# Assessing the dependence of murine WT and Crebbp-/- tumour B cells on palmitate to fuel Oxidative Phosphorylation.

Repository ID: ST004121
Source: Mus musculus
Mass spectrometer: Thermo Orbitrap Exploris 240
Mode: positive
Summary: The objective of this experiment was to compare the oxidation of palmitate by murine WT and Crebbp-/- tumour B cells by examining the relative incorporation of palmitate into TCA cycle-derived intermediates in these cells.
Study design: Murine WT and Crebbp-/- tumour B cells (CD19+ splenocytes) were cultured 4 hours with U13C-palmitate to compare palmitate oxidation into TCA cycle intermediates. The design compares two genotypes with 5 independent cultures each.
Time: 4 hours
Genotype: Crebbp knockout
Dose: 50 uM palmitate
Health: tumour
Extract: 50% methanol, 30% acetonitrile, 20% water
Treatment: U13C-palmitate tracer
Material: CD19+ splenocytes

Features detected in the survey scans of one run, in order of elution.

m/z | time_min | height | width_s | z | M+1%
329.154 | 19.27 | 1.1e5 | 19 | - | -
283.170 | 19.27 | 9.8e4 | 14 | - | -
230.118 | 19.27 | 9.7e4 | 16 | - | -
277.155 | 19.27 | 9.4e4 | 18 | - | -
222.185 | 19.27 | 9.3e4 | 9 | - | -
517.393 | 19.27 | 9.1e4 | 11 | - | -
269.190 | 19.27 | 8.9e4 | 13 | - | -
253.216 | 19.27 | 8.6e4 | 20 | - | -
229.180 | 19.27 | 8.5e4 | 14 | - | -
223.169 | 19.27 | 8.2e4 | 18 | - | -
290.269 | 19.27 | 7.3e4 | 14 | - | -
258.243 | 19.27 | 6.9e4 | 14 | - | -
545.999 | 19.27 | 6.7e4 | 24 | - | -
212.143 | 19.29 | 1.8e5 | 13 | - | -
759.223 | 19.29 | 1.8e5 | 19 | - | -
340.357 | 19.29 | 1.0e5 | 17 | - | -
286.238 | 19.29 | 9.9e4 | 22 | - | -
249.127 | 19.29 | 8.9e4 | 11 | - | -
613.181 | 19.29 | 7.6e4 | 19 | - | -
335.158 | 19.29 | 7.5e4 | 26 | - | -
426.189 | 19.29 | 6.9e4 | 17 | - | -
433.331 | 19.29 | 5.9e4 | 13 | - | -
399.108 | 19.29 | 5.7e4 | 15 | - | -
539.163 | 19.29 | 5.4e4 | 16 | - | -
339.621 | 19.30 | 2.1e5 | 23 | - | -
267.175 | 19.30 | 1.4e5 | 15 | - | -
210.185 | 19.30 | 8.0e4 | 19 | - | -
198.128 | 19.32 | 1.2e5 | 14 | - | -
761.220 | 19.32 | 7.7e4 | 15 | - | -
467.147 | 19.35 | 8.7e4 | 29 | - | -
256.059 | 19.36 | 1.5e5 | 39 | - | -
311.056 | 19.36 | 6.1e4 | 10 | - | -
194.085 | 19.38 | 6.4e5 | 11 | - | -
758.222 | 19.40 | 3.0e5 | 18 | - | -
98.071 | 19.40 | 1.9e5 | 4 | - | -
85.076 | 19.40 | 1.8e5 | 4 | - | -
103.087 | 19.40 | 1.7e5 | 5 | - | -
724.558 | 19.40 | 5.8e4 | 16 | - | -
760.220 | 19.41 | 1.3e5 | 19 | - | -
274.274 | 19.43 | 2.2e5 | 13 | 1 | 20
232.112 | 19.44 | 5.1e5 | 11 | 1 | 16
85.076 | 19.47 | 6.5e5 | 4 | - | -
98.071 | 19.47 | 4.0e5 | 4 | - | -
103.087 | 19.47 | 3.7e5 | 4 | - | -
832.241 | 19.47 | 1.6e5 | 23 | 1 | 79
246.243 | 19.49 | 6.5e4 | 13 | - | -
369.348 | 19.58 | 8.9e4 | 18 | - | -
98.071 | 19.63 | 3.0e5 | 4 | - | -
85.076 | 19.65 | 4.4e5 | 3 | - | -
103.087 | 19.65 | 2.7e5 | 3 | - | -
194.085 | 19.70 | 5.2e5 | 15 | - | -
329.280 | 19.71 | 9.8e4 | 40 | - | -
202.078 | 19.73 | 1.2e6 | 14 | - | -
212.089 | 19.74 | 9.1e4 | 28 | - | -
85.076 | 19.79 | 1.1e6 | 5 | - | -
98.071 | 19.79 | 5.8e5 | 6 | - | -
103.087 | 19.79 | 5.2e5 | 5 | - | -
119.082 | 19.79 | 2.1e5 | 5 | - | -
124.087 | 19.79 | 2.1e5 | 6 | - | -
101.071 | 19.79 | 1.8e5 | 5 | - | -
122.071 | 19.79 | 8.8e4 | 5 | - | -
110.071 | 19.79 | 8.8e4 | 5 | - | -
242.284 | 19.84 | 7.5e4 | 49 | - | -
194.085 | 19.87 | 5.5e5 | 7 | - | -
202.078 | 19.93 | 1.3e6 | 6 | - | -
202.078 | 19.98 | 1.2e6 | 6 | - | -
85.076 | 19.98 | 7.6e5 | 4 | - | -
98.071 | 19.98 | 6.1e5 | 4 | - | -
103.087 | 19.98 | 3.5e5 | 4 | - | -
124.087 | 19.98 | 2.3e5 | 4 | - | -
172.072 | 19.98 | 8.0e4 | 5 | - | -
194.085 | 20.06 | 5.7e5 | 13 | - | -
85.076 | 20.11 | 8.9e5 | 9 | 1 | 3
98.071 | 20.11 | 6.3e5 | 6 | - | -
103.087 | 20.11 | 4.0e5 | 8 | - | -
124.087 | 20.11 | 2.1e5 | 6 | - | -
172.072 | 20.11 | 7.6e4 | 9 | - | -
76.039 | 20.11 | 5.9e4 | 10 | - | -
119.082 | 20.14 | 2.6e5 | 10 | - | -
125.082 | 20.14 | 8.0e4 | 9 | - | -
122.071 | 20.14 | 7.3e4 | 18 | - | -
214.253 | 20.15 | 7.8e4 | 70 | - | -
212.088 | 20.22 | 1.0e5 | 29 | - | -
124.087 | 20.23 | 1.1e5 | 4 | - | -
212.089 | 20.25 | 1.1e5 | 25 | - | -
194.085 | 20.26 | 6.1e5 | 7 | - | -
202.078 | 20.29 | 1.3e6 | 11 | - | -
85.076 | 20.29 | 9.4e5 | 4 | - | -
103.087 | 20.29 | 4.8e5 | 4 | - | -
98.071 | 20.29 | 2.8e5 | 7 | - | -
212.099 | 20.31 | 2.3e5 | 8 | - | -
124.087 | 20.34 | 1.5e5 | 7 | - | -
85.076 | 20.40 | 3.3e5 | 4 | - | -
95.061 | 20.42 | 1.1e6 | 13 | - | -
215.094 | 20.42 | 5.8e4 | 19 | - | -
172.072 | 20.47 | 1.1e5 | 8 | - | -
98.071 | 20.48 | 1.1e6 | 4 | - | -
103.087 | 20.48 | 8.2e5 | 4 | - | -
124.087 | 20.48 | 5.0e5 | 4 | - | -
101.071 | 20.48 | 2.2e5 | 4 | - | -
110.071 | 20.48 | 1.3e5 | 5 | - | -
122.071 | 20.48 | 1.0e5 | 4 | - | -
140.082 | 20.48 | 5.7e4 | 7 | - | -
194.085 | 20.65 | 6.3e5 | 14 | - | -
212.089 | 20.65 | 1.4e5 | 26 | - | -
212.089 | 20.65 | 1.1e5 | 23 | - | -
137.107 | 20.70 | 4.7e5 | 110 | 1 | 10
151.123 | 20.73 | 2.0e5 | 102 | - | -
212.098 | 20.75 | 2.6e5 | 4 | - | -
85.076 | 20.76 | 9.3e5 | 4 | - | -
103.087 | 20.76 | 4.0e5 | 4 | - | -
98.071 | 20.76 | 3.3e5 | 4 | - | -
124.087 | 20.76 | 1.7e5 | 4 | - | -
202.078 | 20.80 | 1.3e6 | 30 | - | -
85.076 | 20.84 | 1.2e6 | 4 | - | -
95.061 | 20.84 | 1.1e6 | 7 | - | -
103.087 | 20.84 | 5.8e5 | 7 | - | -
124.087 | 20.84 | 1.4e5 | 4 | - | -
215.094 | 20.89 | 6.7e4 | 17 | - | -
98.071 | 20.90 | 7.5e5 | 4 | - | -
124.087 | 20.90 | 4.3e5 | 4 | - | -
194.085 | 20.92 | 7.2e5 | 14 | - | -
212.100 | 20.92 | 2.3e5 | 8 | - | -
202.078 | 20.95 | 1.2e6 | 6 | - | -
212.090 | 20.95 | 1.5e5 | 17 | - | -
85.076 | 20.97 | 1.2e6 | 4 | - | -
103.087 | 20.97 | 5.2e5 | 4 | - | -
98.071 | 20.97 | 4.8e5 | 4 | - | -
124.087 | 20.97 | 2.3e5 | 4 | - | -
219.174 | 21.00 | 2.0e5 | 27 | - | -
95.061 | 21.01 | 1.1e6 | 10 | - | -
172.072 | 21.03 | 6.7e4 | 16 | - | -
85.076 | 21.05 | 1.0e6 | 5 | - | -
101.071 | 21.05 | 1.7e5 | 5 | - | -
122.071 | 21.05 | 9.3e4 | 11 | - | -
98.071 | 21.06 | 5.0e5 | 5 | - | -
103.087 | 21.06 | 4.8e5 | 5 | - | -
124.087 | 21.06 | 1.6e5 | 5 | - | -
87.055 | 21.06 | 6.4e4 | 34 | - | -
298.347 | 21.11 | 7.6e4 | 27 | - | -
215.094 | 21.14 | 7.0e4 | 14 | - | -
85.076 | 21.16 | 1.3e6 | 4 | - | -
194.085 | 21.16 | 7.2e5 | 13 | - | -
103.087 | 21.16 | 6.0e5 | 4 | - | -
98.071 | 21.16 | 4.6e5 | 4 | - | -
124.087 | 21.16 | 1.8e5 | 4 | - | -
101.071 | 21.17 | 2.3e5 | 5 | - | -
110.071 | 21.17 | 1.3e5 | 4 | - | -
97.076 | 21.17 | 6.4e4 | 38 | - | -
202.078 | 21.20 | 1.3e6 | 19 | - | -
95.061 | 21.22 | 1.2e6 | 11 | - | -
85.076 | 21.23 | 1.0e6 | 4 | - | -
110.071 | 21.23 | 1.0e5 | 4 | - | -
124.087 | 21.23 | 9.5e4 | 5 | - | -
194.085 | 21.28 | 7.4e5 | 6 | - | -
85.076 | 21.31 | 9.6e5 | 4 | - | -
103.087 | 21.31 | 5.6e5 | 5 | - | -
194.085 | 21.36 | 7.6e5 | 11 | - | -
212.088 | 21.36 | 1.4e5 | 43 | - | -
215.094 | 21.37 | 7.0e4 | 14 | - | -
85.076 | 21.42 | 8.7e5 | 4 | - | -
103.087 | 21.42 | 4.0e5 | 5 | - | -
98.071 | 21.42 | 3.5e5 | 4 | - | -
124.087 | 21.42 | 1.2e5 | 5 | - | -
95.061 | 21.47 | 1.3e6 | 14 | - | -
146.084 | 21.52 | 5.7e4 | 62 | - | -
85.076 | 21.56 | 1.3e6 | 4 | - | -
98.071 | 21.56 | 5.5e5 | 4 | - | -
103.087 | 21.56 | 5.0e5 | 4 | - | -
124.087 | 21.56 | 1.9e5 | 6 | - | -
101.071 | 21.56 | 1.7e5 | 4 | - | -
194.085 | 21.66 | 8.0e5 | 11 | - | -
85.076 | 21.67 | 8.6e5 | 4 | - | -
103.087 | 21.67 | 4.8e5 | 5 | - | -
212.089 | 21.70 | 2.1e5 | 28 | - | -
212.089 | 21.70 | 1.5e5 | 20 | - | -
195.123 | 21.72 | 9.5e4 | 150 | - | -
194.085 | 21.80 | 8.4e5 | 15 | - | -
215.094 | 21.83 | 8.0e4 | 33 | - | -
85.076 | 21.92 | 1.1e6 | 5 | - | -
103.087 | 21.92 | 5.9e5 | 6 | - | -
98.071 | 21.92 | 4.4e5 | 5 | - | -
101.071 | 21.92 | 1.8e5 | 6 | - | -
212.098 | 21.94 | 3.8e5 | 13 | - | -
194.085 | 21.95 | 8.1e5 | 13 | - | -
85.076 | 22.02 | 9.8e5 | 4 | - | -
98.071 | 22.02 | 6.0e5 | 4 | - | -
103.087 | 22.02 | 5.6e5 | 5 | - | -
124.087 | 22.02 | 1.8e5 | 5 | - | -
97.076 | 22.02 | 5.6e4 | 5 | - | -
212.090 | 22.05 | 1.7e5 | 7 | - | -
212.089 | 22.06 | 1.7e5 | 21 | - | -
202.078 | 22.11 | 1.2e6 | 13 | - | -
215.094 | 22.14 | 8.9e4 | 19 | - | -
202.078 | 22.22 | 1.2e6 | 8 | - | -
85.076 | 22.28 | 1.3e6 | 4 | - | -
103.087 | 22.28 | 6.0e5 | 4 | - | -
98.071 | 22.28 | 5.4e5 | 4 | - | -
124.087 | 22.28 | 1.8e5 | 4 | - | -
101.071 | 22.28 | 1.7e5 | 4 | - | -
97.076 | 22.28 | 6.7e4 | 8 | - | -
194.085 | 22.30 | 8.3e5 | 10 | - | -
214.091 | 22.31 | 1.1e6 | 65 | - | -
194.085 | 22.41 | 9.0e5 | 7 | - | -
215.094 | 22.45 | 9.2e4 | 11 | - | -
213.101 | 22.47 | 6.8e4 | 29 | - | -
202.078 | 22.50 | 1.3e6 | 14 | - | -
212.099 | 22.52 | 3.7e5 | 5 | - | -
194.085 | 22.56 | 8.9e5 | 11 | - | -
85.076 | 22.61 | 8.2e5 | 4 | - | -
103.087 | 22.61 | 5.1e5 | 4 | - | -
98.071 | 22.61 | 2.4e5 | 4 | - | -
101.071 | 22.61 | 1.9e5 | 4 | - | -
87.055 | 22.61 | 6.1e4 | 6 | - | -
214.091 | 22.64 | 1.1e6 | 21 | - | -
194.085 | 22.64 | 8.9e5 | 4 | - | -
202.078 | 22.66 | 1.3e6 | 7 | - | -
212.089 | 22.69 | 1.8e5 | 38 | - | -
194.085 | 22.72 | 1.0e6 | 4 | - | -
194.085 | 22.78 | 9.5e5 | 4 | - | -
85.076 | 22.81 | 1.2e6 | 4 | - | -
103.087 | 22.81 | 6.8e5 | 5 | - | -
98.071 | 22.85 | 1.1e6 | 4 | - | -
124.087 | 22.85 | 2.8e5 | 5 | - | -
215.094 | 22.85 | 9.0e4 | 23 | - | -
